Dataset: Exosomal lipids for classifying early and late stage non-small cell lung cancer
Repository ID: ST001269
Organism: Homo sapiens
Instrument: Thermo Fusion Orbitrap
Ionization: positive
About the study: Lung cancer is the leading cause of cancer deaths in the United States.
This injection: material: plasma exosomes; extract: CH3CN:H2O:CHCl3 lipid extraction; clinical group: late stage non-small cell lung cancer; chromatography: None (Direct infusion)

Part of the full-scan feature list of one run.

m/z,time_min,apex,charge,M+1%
889.805,3.65,6.4e4,-,-
195.102,3.74,4.2e6,1,10
193.122,3.74,3.9e6,1,12
221.154,3.74,2.0e6,1,14
279.232,3.74,1.9e6,1,18
388.254,3.74,1.5e6,1,17
432.280,3.74,1.4e6,1,17
344.228,3.74,1.1e6,1,12
476.307,3.74,1.1e6,1,23
316.321,3.74,8.6e5,1,16
209.117,3.74,8.2e5,-,-
578.514,3.74,7.0e5,1,39
300.202,3.74,6.7e5,-,-
548.504,3.74,6.5e5,1,36
255.159,3.74,5.9e5,1,16
161.096,3.74,5.3e5,-,-
249.185,3.74,5.3e5,1,15
179.107,3.74,4.6e5,-,-
239.149,3.74,4.3e5,-,-
283.190,3.74,4.2e5,-,-
516.302,3.74,3.5e5,-,-
239.128,3.74,3.4e5,-,-
560.328,3.74,3.3e5,1,34
251.201,3.74,3.2e5,-,-
225.112,3.74,3.2e5,-,-
282.279,3.74,3.1e5,-,-
256.175,3.74,3.1e5,-,-
223.133,3.74,3.1e5,-,-
277.216,3.74,2.9e5,-,-
304.285,3.74,2.9e5,-,-
369.384,3.74,2.9e5,-,-
472.275,3.74,2.8e5,-,-
299.185,3.74,2.7e5,-,-
241.143,3.74,2.7e5,-,-
564.499,3.74,2.6e5,1,33
277.180,3.74,2.6e5,-,-
376.298,3.74,2.5e5,-,-
333.204,3.74,2.4e5,-,-
251.164,3.74,2.4e5,-,-
217.159,3.74,2.3e5,-,-
269.175,3.74,2.3e5,-,-
236.177,3.74,2.3e5,-,-
271.154,3.74,2.2e5,-,-
237.148,3.74,2.2e5,-,-
331.224,3.74,2.1e5,-,-
205.159,3.74,2.1e5,-,-
253.180,3.74,2.1e5,-,-
272.258,3.74,2.0e5,-,-
207.174,3.74,2.0e5,-,-
428.249,3.74,2.0e5,-,-
267.195,3.74,1.9e5,-,-
269.138,3.74,1.7e5,-,-
411.431,3.74,1.7e5,-,-
267.159,3.74,1.7e5,-,-
291.195,3.74,1.7e5,-,-
225.149,3.74,1.7e5,-,-
692.480,3.74,1.6e5,-,-
921.731,3.74,1.6e5,1,54
271.274,3.74,1.6e5,-,-
328.248,3.74,1.5e5,-,-
191.107,3.74,1.5e5,-,-
283.175,3.74,1.5e5,-,-
163.112,3.74,1.5e5,-,-
300.290,3.74,1.5e5,-,-
275.162,3.74,1.5e5,-,-
608.473,3.74,1.4e5,-,-
564.447,3.74,1.4e5,-,-
285.170,3.74,1.4e5,-,-
303.193,3.74,1.4e5,-,-
237.185,3.74,1.4e5,-,-
265.180,3.74,1.3e5,-,-
582.465,3.74,1.3e5,-,-
311.222,3.74,1.3e5,-,-
209.154,3.74,1.3e5,-,-
295.190,3.74,1.3e5,-,-
297.170,3.74,1.3e5,-,-
281.211,3.74,1.3e5,-,-
897.731,3.74,1.3e5,-,-
313.201,3.74,1.3e5,-,-
352.321,3.74,1.2e5,-,-
580.494,3.74,1.2e5,-,-
354.300,3.74,1.2e5,-,-
342.264,3.74,1.2e5,-,-
223.169,3.74,1.2e5,-,-
270.206,3.74,1.2e5,-,-
263.164,3.74,1.2e5,-,-
533.457,3.74,1.2e5,-,-
227.128,3.74,1.2e5,-,-
217.084,3.74,1.1e5,-,-
926.817,3.74,1.1e5,-,-
200.237,3.74,1.1e5,-,-
281.175,3.74,1.0e5,-,-
312.253,3.74,1.0e5,-,-
474.291,3.74,1.0e5,-,-
652.500,3.74,1.0e5,-,-
297.206,3.74,9.8e4,-,-
340.285,3.74,9.8e4,-,-
247.169,3.74,9.5e4,-,-
594.509,3.74,9.3e4,-,-
258.170,3.74,9.3e4,-,-
